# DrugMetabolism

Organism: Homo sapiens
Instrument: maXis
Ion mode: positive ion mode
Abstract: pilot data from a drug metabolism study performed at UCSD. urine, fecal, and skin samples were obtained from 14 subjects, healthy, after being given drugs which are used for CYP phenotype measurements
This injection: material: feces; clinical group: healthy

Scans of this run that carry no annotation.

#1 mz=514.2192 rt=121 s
pk 162.085 5 / pk 204.074 5 / pk 210.044 6 / pk 269.114 7 / pk 307.160 5 / pk 312.118 5 / pk 337.104 100 / pk 338.115 14 / pk 354.999 7 / pk 363.203 5 / pk 381.156 7 / pk 401.679 7 / pk 419.051 7 / pk 424.182 5 / pk 431.466 5 / pk 432.185 6 / pk 440.707 5 / pk 441.196 12 / pk 441.947 5 / pk 448.731 6 / pk 511.795 5 / pk 514.215 5

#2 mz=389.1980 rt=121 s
pk 105.033 31 / pk 123.065 71 / pk 133.054 44 / pk 170.055 50 / pk 198.073 31 / pk 211.069 38 / pk 222.105 65 / pk 254.028 44 / pk 266.133 44 / pk 303.999 38 / pk 320.144 42 / pk 360.084 52 / pk 365.116 38 / pk 366.703 40 / pk 368.976 46 / pk 373.207 44 / pk 374.117 46 / pk 375.210 40 / pk 379.138 100

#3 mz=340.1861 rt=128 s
pk 130.047 6 / pk 140.083 7 / pk 160.068 7 / pk 163.040 8 / pk 163.076 7 / pk 167.075 10 / pk 173.069 7 / pk 183.917 7 / pk 207.123 8 / pk 222.167 6 / pk 223.110 7 / pk 242.024 10 / pk 261.172 6 / pk 269.119 9 / pk 298.151 6 / pk 300.954 6 / pk 304.063 6 / pk 321.211 10 / pk 337.057 6 / pk 337.106 11 / pk 338.107 100 / pk 340.187 96

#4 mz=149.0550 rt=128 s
pk 96.010 7 / pk 105.030 18 / pk 149.057 100

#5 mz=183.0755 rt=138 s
pk 108.035 5 / pk 112.966 5 / pk 118.035 9 / pk 131.030 5 / pk 131.977 5 / pk 138.030 5 / pk 140.950 6 / pk 141.957 20 / pk 148.966 4 / pk 148.986 5 / pk 159.971 13 / pk 161.062 22 / pk 163.025 5 / pk 165.086 5 / pk 166.053 5 / pk 167.068 5 / pk 183.076 100

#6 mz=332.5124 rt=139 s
pk 84.040 8 / pk 136.069 8 / pk 149.031 6 / pk 149.057 100 / pk 150.059 26 / pk 155.077 8 / pk 156.061 16 / pk 166.078 9 / pk 179.085 8 / pk 191.072 7 / pk 197.121 8 / pk 225.065 6 / pk 257.036 8 / pk 259.041 8 / pk 265.167 8 / pk 269.096 9 / pk 272.063 7 / pk 278.856 8 / pk 279.168 8 / pk 281.175 8 / pk 285.142 7 / pk 293.192 6

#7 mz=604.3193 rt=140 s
pk 110.067 8 / pk 143.064 8 / pk 148.112 10 / pk 209.142 11 / pk 223.099 9 / pk 227.097 9 / pk 237.141 16 / pk 238.144 8 / pk 258.160 10 / pk 292.187 11 / pk 309.106 9 / pk 337.099 16 / pk 357.132 8 / pk 365.147 16 / pk 443.690 9 / pk 467.713 9 / pk 484.046 8 / pk 512.918 10 / pk 515.563 10 / pk 556.878 11 / pk 602.305 11 / pk 604.320 100

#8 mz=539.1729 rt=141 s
pk 112.034 3 / pk 160.104 4 / pk 181.053 6 / pk 285.005 3 / pk 304.949 3 / pk 325.042 4 / pk 326.115 6 / pk 337.108 11 / pk 341.093 4 / pk 376.831 4 / pk 381.230 4 / pk 420.045 4 / pk 420.068 5 / pk 474.203 4 / pk 475.160 4 / pk 475.356 4 / pk 482.858 4 / pk 491.112 5 / pk 518.248 3 / pk 532.149 3 / pk 536.256 5 / pk 539.175 100

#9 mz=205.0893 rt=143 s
pk 95.081 4 / pk 119.075 3 / pk 125.032 3 / pk 132.101 3 / pk 147.107 4 / pk 161.062 7 / pk 182.975 4 / pk 183.070 16 / pk 184.077 4 / pk 189.044 7 / pk 205.088 100

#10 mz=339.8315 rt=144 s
pk 102.052 10 / pk 148.119 6 / pk 159.090 12 / pk 163.076 14 / pk 172.053 5 / pk 173.089 13 / pk 201.080 6 / pk 207.042 7 / pk 227.116 6 / pk 252.143 7 / pk 260.089 7 / pk 268.103 7 / pk 272.945 8 / pk 280.108 8 / pk 286.135 7 / pk 287.155 6 / pk 330.693 6 / pk 332.673 8 / pk 334.935 5 / pk 337.108 18 / pk 338.108 100 / pk 339.836 13

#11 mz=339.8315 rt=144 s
pk 86.091 5 / pk 115.962 5 / pk 120.076 6 / pk 132.082 6 / pk 162.050 6 / pk 163.074 11 / pk 179.112 5 / pk 199.179 5 / pk 205.000 5 / pk 209.119 6 / pk 227.080 4 / pk 231.111 7 / pk 241.088 8 / pk 249.023 5 / pk 259.042 6 / pk 267.045 5 / pk 271.123 5 / pk 286.184 5 / pk 306.168 5 / pk 319.178 6 / pk 338.054 5 / pk 338.106 100

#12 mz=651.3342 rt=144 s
pk 155.152 2 / pk 206.024 2 / pk 212.096 2 / pk 271.029 4 / pk 272.038 3 / pk 323.095 3 / pk 337.105 100 / pk 338.106 26 / pk 339.104 4 / pk 374.090 2 / pk 383.219 3 / pk 392.146 2 / pk 406.176 3 / pk 444.208 3 / pk 449.283 2 / pk 454.058 2 / pk 515.682 3 / pk 549.245 2 / pk 559.245 2 / pk 589.899 2 / pk 593.082 2 / pk 648.244 2

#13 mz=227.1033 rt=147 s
pk 119.041 3 / pk 132.100 4 / pk 134.991 4 / pk 141.016 4 / pk 144.994 3 / pk 145.928 6 / pk 157.993 5 / pk 158.976 8 / pk 159.016 4 / pk 161.043 5 / pk 163.934 8 / pk 180.110 4 / pk 183.071 17 / pk 184.970 4 / pk 191.104 8 / pk 209.163 7 / pk 215.088 5 / pk 219.805 5 / pk 227.101 100

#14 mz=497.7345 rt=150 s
pk 129.095 27 / pk 147.108 32 / pk 156.070 30 / pk 215.139 32 / pk 226.950 26 / pk 229.179 27 / pk 260.917 38 / pk 261.030 34 / pk 267.116 27 / pk 279.064 35 / pk 285.192 30 / pk 309.083 27 / pk 314.258 27 / pk 316.153 33 / pk 405.676 38 / pk 411.654 33 / pk 437.154 28 / pk 448.839 27 / pk 449.163 47 / pk 464.985 34 / pk 495.127 39 / pk 495.239 100

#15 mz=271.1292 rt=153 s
pk 105.028 2 / pk 113.057 2 / pk 129.069 2 / pk 160.053 2 / pk 161.059 5 / pk 196.084 7 / pk 197.098 4 / pk 209.965 3 / pk 217.125 3 / pk 223.128 3 / pk 247.046 2 / pk 249.115 7 / pk 252.139 3 / pk 271.129 100

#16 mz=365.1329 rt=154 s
pk 124.021 3 / pk 164.115 3 / pk 170.995 3 / pk 193.080 3 / pk 207.110 10 / pk 213.024 2 / pk 219.152 4 / pk 235.103 2 / pk 242.152 3 / pk 245.112 3 / pk 252.047 2 / pk 252.098 2 / pk 260.922 2 / pk 277.089 2 / pk 284.070 3 / pk 318.167 3 / pk 320.073 4 / pk 324.911 2 / pk 327.170 2 / pk 329.185 3 / pk 333.200 3 / pk 365.136 100

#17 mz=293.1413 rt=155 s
pk 89.057 5 / pk 115.949 4 / pk 135.078 4 / pk 174.068 5 / pk 187.107 4 / pk 207.045 4 / pk 218.098 6 / pk 226.894 4 / pk 229.032 3 / pk 233.083 4 / pk 233.193 4 / pk 241.141 5 / pk 245.078 4 / pk 247.115 4 / pk 256.063 3 / pk 267.061 3 / pk 271.126 4 / pk 274.128 4 / pk 277.094 3 / pk 278.103 6 / pk 283.265 4 / pk 293.140 100

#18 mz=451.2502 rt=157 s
pk 95.007 6 / pk 141.062 4 / pk 151.167 5 / pk 182.079 4 / pk 214.125 4 / pk 217.029 4 / pk 233.080 7 / pk 234.011 5 / pk 235.091 4 / pk 267.110 6 / pk 272.845 4 / pk 275.169 8 / pk 292.126 4 / pk 321.110 5 / pk 337.114 4 / pk 375.162 4 / pk 395.013 4 / pk 408.973 6 / pk 418.680 4 / pk 442.400 5 / pk 448.191 5 / pk 451.251 100

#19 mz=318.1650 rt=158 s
pk 85.023 6 / pk 89.056 5 / pk 130.063 6 / pk 149.060 27 / pk 185.115 10 / pk 193.032 6 / pk 196.099 7 / pk 211.122 5 / pk 216.130 6 / pk 226.093 8 / pk 243.060 6 / pk 245.054 5 / pk 258.062 5 / pk 284.166 5 / pk 285.038 5 / pk 287.099 5 / pk 294.149 6 / pk 301.116 7 / pk 308.132 5 / pk 316.126 7 / pk 316.160 6 / pk 318.164 100

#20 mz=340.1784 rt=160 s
pk 153.996 7 / pk 154.049 4 / pk 163.072 10 / pk 170.043 4 / pk 177.107 3 / pk 192.149 5 / pk 209.032 4 / pk 209.081 5 / pk 209.992 7 / pk 222.058 6 / pk 231.080 4 / pk 246.086 3 / pk 246.157 4 / pk 248.786 4 / pk 249.106 4 / pk 273.057 4 / pk 321.159 4 / pk 337.100 5 / pk 338.055 4 / pk 338.111 45 / pk 338.166 11 / pk 340.176 100

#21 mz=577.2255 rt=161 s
pk 123.081 5 / pk 166.084 5 / pk 265.061 4 / pk 267.157 33 / pk 289.975 5 / pk 298.127 4 / pk 329.131 4 / pk 337.092 7 / pk 343.687 4 / pk 365.132 8 / pk 378.039 4 / pk 383.091 4 / pk 395.086 4 / pk 399.129 4 / pk 440.236 4 / pk 455.082 4 / pk 475.093 5 / pk 479.748 4 / pk 491.756 4 / pk 509.253 4 / pk 539.120 4 / pk 577.221 100

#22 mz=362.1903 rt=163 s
pk 85.099 6 / pk 103.038 7 / pk 106.032 6 / pk 119.084 6 / pk 125.931 5 / pk 163.082 7 / pk 188.035 7 / pk 193.038 7 / pk 224.047 6 / pk 229.095 5 / pk 249.042 7 / pk 258.146 5 / pk 258.992 6 / pk 267.089 6 / pk 285.081 5 / pk 302.147 8 / pk 312.119 6 / pk 318.151 6 / pk 346.036 6 / pk 346.071 6 / pk 354.812 6 / pk 362.190 100

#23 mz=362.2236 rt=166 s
pk 90.057 74 / pk 139.996 91 / pk 153.127 71 / pk 155.096 65 / pk 166.081 76 / pk 168.067 76 / pk 177.110 68 / pk 186.109 56 / pk 187.151 56 / pk 217.127 74 / pk 233.074 56 / pk 235.132 76 / pk 242.152 59 / pk 245.083 100 / pk 251.111 65 / pk 255.052 62 / pk 287.942 62 / pk 299.210 71 / pk 302.891 91 / pk 307.194 62 / pk 311.066 74 / pk 329.071 91

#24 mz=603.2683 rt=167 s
pk 227.058 8 / pk 237.126 3 / pk 245.067 12 / pk 245.232 3 / pk 263.076 6 / pk 365.130 5 / pk 411.167 3 / pk 415.164 100 / pk 416.168 16 / pk 417.168 3 / pk 418.168 5 / pk 433.165 4 / pk 433.200 5 / pk 482.106 3 / pk 514.208 3 / pk 529.190 3 / pk 556.701 4 / pk 567.878 3 / pk 600.388 5 / pk 601.156 3 / pk 601.281 4 / pk 601.362 3

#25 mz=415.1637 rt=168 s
pk 80.050 7 / pk 120.075 7 / pk 121.094 7 / pk 127.092 7 / pk 130.063 6 / pk 133.084 6 / pk 143.068 6 / pk 177.117 8 / pk 180.103 6 / pk 209.047 8 / pk 227.056 16 / pk 228.064 8 / pk 228.078 8 / pk 239.175 6 / pk 245.068 33 / pk 263.077 34 / pk 319.166 7 / pk 326.914 8 / pk 353.071 6 / pk 371.241 6 / pk 411.710 7 / pk 415.162 100

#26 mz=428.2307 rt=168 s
pk 133.078 5 / pk 135.071 7 / pk 144.072 6 / pk 177.036 6 / pk 178.993 6 / pk 180.098 40 / pk 181.122 7 / pk 210.120 5 / pk 223.040 7 / pk 247.128 6 / pk 252.120 5 / pk 254.140 8 / pk 262.200 6 / pk 305.180 20 / pk 334.089 6 / pk 351.063 5 / pk 382.017 5 / pk 395.199 6 / pk 409.130 5 / pk 425.721 20 / pk 426.237 10 / pk 428.234 100

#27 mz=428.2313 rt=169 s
pk 89.054 10 / pk 180.100 41 / pk 181.106 11 / pk 201.128 10 / pk 237.084 8 / pk 238.027 9 / pk 245.067 9 / pk 251.161 18 / pk 305.186 37 / pk 306.187 18 / pk 306.340 11 / pk 308.002 8 / pk 316.176 8 / pk 388.229 8 / pk 409.037 8 / pk 411.149 8 / pk 412.071 8 / pk 420.018 8 / pk 425.713 25 / pk 426.234 10 / pk 426.718 8 / pk 428.227 100

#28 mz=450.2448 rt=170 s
pk 84.082 5 / pk 87.037 5 / pk 89.055 6 / pk 133.085 9 / pk 166.089 8 / pk 189.098 4 / pk 211.120 3 / pk 232.131 5 / pk 257.153 5 / pk 275.163 5 / pk 276.173 6 / pk 277.181 4 / pk 322.096 3 / pk 355.667 4 / pk 435.193 8 / pk 437.232 3 / pk 439.249 5 / pk 447.181 4 / pk 447.232 4 / pk 447.731 9 / pk 448.228 8 / pk 450.246 100

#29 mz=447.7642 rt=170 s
pk 89.057 71 / pk 105.023 65 / pk 110.062 60 / pk 134.996 52 / pk 149.059 52 / pk 167.077 73 / pk 173.129 100 / pk 177.105 58 / pk 192.061 83 / pk 215.131 79 / pk 265.076 58 / pk 280.053 60 / pk 280.077 85 / pk 306.100 65 / pk 318.126 65 / pk 369.197 62 / pk 392.085 54 / pk 394.225 62 / pk 400.677 56 / pk 440.227 77 / pk 445.187 54 / pk 445.237 81

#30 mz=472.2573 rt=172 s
pk 147.046 5 / pk 177.110 6 / pk 210.116 4 / pk 305.169 5 / pk 308.123 5 / pk 331.165 4 / pk 337.087 5 / pk 345.174 6 / pk 354.105 6 / pk 354.359 4 / pk 366.237 4 / pk 382.091 4 / pk 383.151 10 / pk 407.009 5 / pk 407.181 7 / pk 431.168 5 / pk 452.293 4 / pk 456.217 4 / pk 469.261 5 / pk 469.756 6 / pk 470.260 9 / pk 472.255 100

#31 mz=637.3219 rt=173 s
pk 86.095 7 / pk 160.131 9 / pk 253.113 7 / pk 323.173 8 / pk 341.124 8 / pk 341.156 8 / pk 343.164 16 / pk 344.171 58 / pk 345.191 9 / pk 412.279 7 / pk 468.259 9 / pk 469.252 15 / pk 470.251 10 / pk 484.717 8 / pk 540.138 6 / pk 566.668 7 / pk 602.025 8 / pk 625.639 7 / pk 634.007 7 / pk 634.349 16 / pk 635.170 7 / pk 637.325 100

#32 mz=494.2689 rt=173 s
pk 86.093 7 / pk 89.054 13 / pk 144.077 6 / pk 151.040 12 / pk 185.077 5 / pk 188.099 6 / pk 276.124 9 / pk 294.118 6 / pk 297.177 5 / pk 299.137 6 / pk 337.101 8 / pk 348.091 5 / pk 359.148 5 / pk 413.874 7 / pk 454.254 6 / pk 476.250 7 / pk 479.823 11 / pk 483.279 10 / pk 483.778 6 / pk 488.103 6 / pk 492.253 6 / pk 494.271 100

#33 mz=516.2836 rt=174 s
pk 89.052 4 / pk 133.081 4 / pk 144.077 7 / pk 163.100 3 / pk 188.101 4 / pk 289.066 3 / pk 293.186 4 / pk 307.155 8 / pk 312.145 4 / pk 336.194 4 / pk 382.173 3 / pk 419.248 3 / pk 461.263 4 / pk 496.302 4 / pk 499.493 4 / pk 505.290 4 / pk 505.809 4 / pk 507.522 4 / pk 513.268 15 / pk 513.767 4 / pk 514.292 5 / pk 516.282 100

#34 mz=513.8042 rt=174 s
pk 133.075 14 / pk 166.089 17 / pk 184.005 11 / pk 233.075 100 / pk 234.082 28 / pk 237.083 10 / pk 247.116 10 / pk 255.141 12 / pk 283.030 29 / pk 283.125 12 / pk 288.193 10 / pk 298.095 11 / pk 300.991 80 / pk 303.988 11 / pk 307.146 11 / pk 361.702 10 / pk 362.971 12 / pk 386.238 15 / pk 406.110 10 / pk 475.100 11 / pk 487.254 11 / pk 512.236 13

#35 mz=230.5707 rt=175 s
pk 105.030 100 / pk 106.038 9 / pk 119.002 3 / pk 145.015 11 / pk 149.055 22 / pk 150.060 14 / pk 151.067 3 / pk 160.989 30 / pk 163.025 14 / pk 164.031 4 / pk 179.000 30 / pk 179.994 4 / pk 180.013 4 / pk 181.000 3 / pk 181.038 7 / pk 197.010 43 / pk 201.012 3 / pk 207.053 26 / pk 215.020 19 / pk 215.982 4 / pk 216.027 3 / pk 225.066 11

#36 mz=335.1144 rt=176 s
pk 105.027 4 / pk 160.991 3 / pk 207.050 5 / pk 230.069 100 / pk 231.072 5 / pk 249.039 2 / pk 267.054 8 / pk 285.064 6

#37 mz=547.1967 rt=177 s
pk 133.082 3 / pk 177.109 3 / pk 232.124 2 / pk 233.077 14 / pk 234.083 2 / pk 337.104 100 / pk 338.109 22 / pk 339.111 4

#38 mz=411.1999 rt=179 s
pk 83.044 10 / pk 119.080 9 / pk 147.039 10 / pk 149.093 6 / pk 199.149 9 / pk 211.056 8 / pk 217.157 100 / pk 220.161 7 / pk 221.137 8 / pk 228.138 7 / pk 233.064 7 / pk 247.069 11 / pk 251.001 8 / pk 319.106 8 / pk 325.983 7 / pk 345.229 7 / pk 353.058 7 / pk 391.162 9 / pk 392.099 7 / pk 395.900 11 / pk 401.715 13 / pk 409.129 7

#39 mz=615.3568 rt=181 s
pk 144.073 32 / pk 175.057 29 / pk 189.130 33 / pk 210.120 38 / pk 221.140 41 / pk 232.131 100 / pk 259.085 32 / pk 283.172 42 / pk 284.185 29 / pk 286.164 29 / pk 287.166 28 / pk 305.674 39 / pk 317.120 42 / pk 407.155 36 / pk 414.074 31 / pk 439.248 30 / pk 455.659 41 / pk 497.589 30 / pk 548.733 34 / pk 554.155 30 / pk 571.303 38 / pk 612.347 56

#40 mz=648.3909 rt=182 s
pk 127.076 6 / pk 209.132 6 / pk 225.145 6 / pk 332.185 6 / pk 335.186 7 / pk 337.107 100 / pk 338.111 19 / pk 377.162 8 / pk 388.106 5 / pk 409.116 5 / pk 423.001 5 / pk 437.214 5 / pk 456.982 5 / pk 459.303 7 / pk 502.247 7 / pk 520.209 6 / pk 542.135 5 / pk 581.779 6 / pk 609.110 5 / pk 618.551 8 / pk 631.183 5 / pk 645.183 5

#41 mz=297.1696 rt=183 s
pk 83.082 46 / pk 107.053 7 / pk 126.088 100 / pk 127.093 12 / pk 133.071 6 / pk 136.073 7 / pk 148.082 7 / pk 152.071 7 / pk 166.084 17 / pk 191.092 7 / pk 212.131 8 / pk 215.027 6 / pk 223.126 7 / pk 226.126 6 / pk 241.088 8 / pk 260.097 8 / pk 261.110 9 / pk 268.034 6 / pk 268.170 6 / pk 280.135 7 / pk 281.092 9 / pk 281.163 6

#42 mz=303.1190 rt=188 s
pk 76.019 7 / pk 80.946 9 / pk 149.052 6 / pk 151.039 10 / pk 163.110 11 / pk 180.083 5 / pk 193.051 9 / pk 195.916 7 / pk 204.007 5 / pk 214.048 7 / pk 218.926 7 / pk 223.174 6 / pk 230.099 13 / pk 241.032 5 / pk 255.213 7 / pk 269.048 11 / pk 274.104 9 / pk 281.031 12 / pk 283.027 6 / pk 293.076 12 / pk 301.228 8 / pk 303.118 100

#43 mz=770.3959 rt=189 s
pk 180.098 100 / pk 193.129 7 / pk 303.163 9 / pk 305.136 6 / pk 305.191 19 / pk 306.189 10 / pk 312.171 7 / pk 458.097 9 / pk 466.217 70 / pk 467.033 11 / pk 467.218 18 / pk 485.333 9 / pk 506.197 6 / pk 511.212 7 / pk 524.177 7 / pk 547.171 8 / pk 597.637 6 / pk 600.003 8 / pk 634.897 6 / pk 649.813 7 / pk 724.765 6 / pk 740.096 8

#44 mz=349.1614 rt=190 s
pk 130.048 6 / pk 145.063 7 / pk 156.984 7 / pk 195.109 6 / pk 210.141 6 / pk 216.032 11 / pk 217.031 6 / pk 223.119 10 / pk 227.101 7 / pk 227.141 5 / pk 232.097 8 / pk 251.104 8 / pk 267.072 8 / pk 275.103 7 / pk 284.985 7 / pk 288.983 10 / pk 299.084 6 / pk 303.127 12 / pk 305.048 6 / pk 313.176 8 / pk 347.165 6 / pk 349.162 100

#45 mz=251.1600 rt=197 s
pk 105.027 6 / pk 114.956 6 / pk 138.096 6 / pk 143.000 9 / pk 185.927 6 / pk 193.168 6 / pk 194.805 11 / pk 200.093 9 / pk 204.063 11 / pk 209.115 6 / pk 213.973 7 / pk 233.118 7 / pk 233.152 5 / pk 237.127 6 / pk 242.052 7 / pk 251.162 100

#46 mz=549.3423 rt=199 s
pk 133.968 14 / pk 179.072 10 / pk 233.081 19 / pk 253.027 9 / pk 299.174 23 / pk 300.143 10 / pk 300.176 26 / pk 319.194 10 / pk 337.106 90 / pk 338.106 23 / pk 372.208 11 / pk 425.260 18 / pk 426.226 11 / pk 426.271 17 / pk 445.680 8 / pk 472.540 13 / pk 481.192 11 / pk 487.095 9 / pk 497.146 10 / pk 538.013 10 / pk 547.339 20 / pk 549.343 100

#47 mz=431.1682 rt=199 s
pk 197.011 6 / pk 207.115 6 / pk 222.871 6 / pk 230.078 6 / pk 243.120 8 / pk 254.859 7 / pk 255.132 100 / pk 256.144 11 / pk 257.147 22 / pk 261.106 20 / pk 289.103 7 / pk 293.112 7 / pk 295.226 8 / pk 298.999 8 / pk 316.212 6 / pk 393.140 8 / pk 414.303 6 / pk 414.789 6 / pk 419.467 6 / pk 428.235 6 / pk 429.181 8 / pk 431.167 69

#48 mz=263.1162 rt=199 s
pk 120.997 11 / pk 138.987 9 / pk 139.067 9 / pk 141.019 9 / pk 148.937 8 / pk 154.981 7 / pk 156.995 9 / pk 167.940 10 / pk 197.010 15 / pk 201.120 15 / pk 209.108 17 / pk 218.065 10 / pk 218.994 9 / pk 230.923 8 / pk 237.080 8 / pk 238.137 9 / pk 247.136 9 / pk 253.012 20 / pk 261.079 10 / pk 261.108 100 / pk 263.117 30

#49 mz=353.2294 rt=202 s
pk 152.954 5 / pk 159.113 6 / pk 174.111 8 / pk 197.038 6 / pk 212.068 6 / pk 213.082 14 / pk 217.149 6 / pk 227.103 8 / pk 234.156 7 / pk 263.115 10 / pk 270.105 7 / pk 276.182 5 / pk 288.170 9 / pk 289.127 9 / pk 295.077 6 / pk 311.199 8 / pk 319.103 6 / pk 330.093 6 / pk 331.050 7 / pk 351.167 11 / pk 351.209 14 / pk 353.229 100

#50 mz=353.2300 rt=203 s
pk 81.065 6 / pk 101.060 4 / pk 159.113 6 / pk 191.978 7 / pk 199.023 8 / pk 247.092 4 / pk 253.018 7 / pk 283.128 5 / pk 291.139 6 / pk 296.091 8 / pk 310.032 6 / pk 313.055 6 / pk 313.090 5 / pk 315.077 5 / pk 331.060 9 / pk 331.218 5 / pk 333.191 5 / pk 338.996 4 / pk 351.117 5 / pk 351.188 5 / pk 351.230 7 / pk 353.231 100

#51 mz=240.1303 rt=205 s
pk 99.075 2 / pk 105.029 23 / pk 106.033 2 / pk 117.088 16 / pk 163.073 100 / pk 164.076 11

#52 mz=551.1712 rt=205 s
pk 179.002 15 / pk 180.004 7 / pk 181.107 9 / pk 219.037 7 / pk 251.027 7 / pk 261.114 10 / pk 295.087 27 / pk 299.089 8 / pk 313.054 20 / pk 313.095 18 / pk 314.053 9 / pk 331.061 100 / pk 332.064 15 / pk 333.061 23 / pk 339.111 7 / pk 344.131 8 / pk 353.097 14 / pk 388.039 8 / pk 469.084 7 / pk 493.004 7 / pk 515.199 47 / pk 516.196 16

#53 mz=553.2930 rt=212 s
pk 87.040 9 / pk 124.064 11 / pk 130.049 8 / pk 148.100 12 / pk 163.075 9 / pk 205.121 10 / pk 230.144 12 / pk 276.104 12 / pk 301.041 9 / pk 311.195 12 / pk 318.956 8 / pk 375.056 12 / pk 392.271 8 / pk 450.041 9 / pk 452.391 9 / pk 457.187 9 / pk 461.513 12 / pk 478.886 12 / pk 491.096 9 / pk 499.227 8 / pk 512.356 9 / pk 553.297 100

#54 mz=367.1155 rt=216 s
pk 152.990 3 / pk 193.196 4 / pk 223.056 5 / pk 225.160 5 / pk 241.257 6 / pk 267.171 5 / pk 277.165 3 / pk 296.832 4 / pk 301.028 3 / pk 302.878 3 / pk 308.170 5 / pk 322.914 4 / pk 323.228 4 / pk 324.991 5 / pk 327.328 4 / pk 329.099 3 / pk 339.176 3 / pk 344.179 4 / pk 365.083 5 / pk 365.135 100 / pk 365.198 4 / pk 365.318 4

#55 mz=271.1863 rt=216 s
pk 129.013 6 / pk 179.031 6 / pk 205.031 6 / pk 216.929 10 / pk 226.061 8 / pk 228.145 5 / pk 245.078 7 / pk 262.155 5 / pk 271.186 100

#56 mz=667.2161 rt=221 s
pk 193.118 3 / pk 247.953 3 / pk 337.105 53 / pk 338.107 7 / pk 353.099 100 / pk 353.189 4 / pk 354.104 25 / pk 355.113 6 / pk 401.264 3 / pk 422.935 3 / pk 455.195 3 / pk 477.070 3 / pk 478.977 4 / pk 539.574 3 / pk 561.313 3 / pk 564.056 4 / pk 564.091 3 / pk 619.032 4 / pk 622.049 4 / pk 622.240 3 / pk 636.297 3 / pk 665.336 3

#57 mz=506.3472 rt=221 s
pk 84.040 11 / pk 148.058 100 / pk 149.061 7 / pk 167.085 8 / pk 216.965 7 / pk 270.183 7 / pk 277.122 6 / pk 341.281 6 / pk 347.221 7 / pk 357.134 7 / pk 395.826 8 / pk 404.885 8 / pk 447.092 6 / pk 448.178 8 / pk 460.541 7 / pk 472.297 7 / pk 474.038 8 / pk 486.932 8 / pk 489.288 8 / pk 503.191 8 / pk 504.294 9 / pk 506.349 40

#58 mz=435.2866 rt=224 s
pk 139.049 5 / pk 167.082 6 / pk 171.118 5 / pk 193.161 6 / pk 225.060 4 / pk 282.055 7 / pk 289.088 5 / pk 321.992 7 / pk 323.797 5 / pk 331.011 5 / pk 348.124 4 / pk 371.053 7 / pk 377.094 5 / pk 391.293 6 / pk 391.359 6 / pk 392.038 5 / pk 411.166 5 / pk 411.984 8 / pk 414.290 5 / pk 418.286 7 / pk 433.273 12 / pk 435.282 100

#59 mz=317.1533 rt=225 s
pk 90.971 7 / pk 105.030 5 / pk 126.087 6 / pk 133.086 5 / pk 149.057 98 / pk 149.158 8 / pk 151.065 7 / pk 162.035 7 / pk 180.098 100 / pk 181.104 24 / pk 195.065 7 / pk 206.048 15 / pk 221.072 8 / pk 222.034 8 / pk 224.060 34 / pk 225.056 8 / pk 242.077 11 / pk 279.235 5 / pk 283.198 7 / pk 286.029 5 / pk 301.159 7 / pk 315.175 7

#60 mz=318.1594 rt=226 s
pk 120.074 4 / pk 126.091 5 / pk 127.089 4 / pk 132.097 4 / pk 149.056 8 / pk 150.058 4 / pk 151.061 8 / pk 176.040 4 / pk 180.100 100 / pk 181.104 16 / pk 183.106 5 / pk 187.028 5 / pk 206.048 18 / pk 210.048 5 / pk 224.058 14 / pk 241.024 4 / pk 242.060 13 / pk 256.266 7 / pk 293.069 5 / pk 303.161 5 / pk 305.185 7 / pk 318.155 6

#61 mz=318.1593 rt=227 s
pk 89.051 6 / pk 105.030 5 / pk 124.987 5 / pk 150.059 16 / pk 151.068 9 / pk 162.123 5 / pk 180.099 100 / pk 181.102 6 / pk 189.036 5 / pk 206.054 9 / pk 218.871 5 / pk 222.044 5 / pk 224.057 8 / pk 225.077 5 / pk 242.068 9 / pk 245.020 6 / pk 256.263 7 / pk 262.085 5 / pk 280.251 5 / pk 299.178 5 / pk 305.174 6 / pk 309.665 5

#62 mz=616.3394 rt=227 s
pk 180.098 19 / pk 202.083 48 / pk 305.190 8 / pk 306.182 7 / pk 315.168 100 / pk 315.221 7 / pk 316.174 9 / pk 318.160 13 / pk 327.140 8 / pk 327.168 44 / pk 328.175 6 / pk 371.965 7 / pk 393.961 9 / pk 395.935 6 / pk 475.989 7 / pk 478.000 10 / pk 510.226 12 / pk 510.666 6 / pk 511.225 6 / pk 540.003 25 / pk 572.072 7 / pk 613.298 7

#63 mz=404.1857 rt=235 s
pk 109.096 17 / pk 147.111 11 / pk 149.060 18 / pk 149.081 10 / pk 191.068 9 / pk 209.066 12 / pk 284.847 10 / pk 285.020 9 / pk 295.087 11 / pk 306.064 9 / pk 306.854 11 / pk 339.133 11 / pk 352.162 10 / pk 354.007 10 / pk 355.253 24 / pk 357.205 10 / pk 363.712 9 / pk 373.272 12 / pk 384.036 11 / pk 388.072 9 / pk 401.019 12 / pk 404.186 100
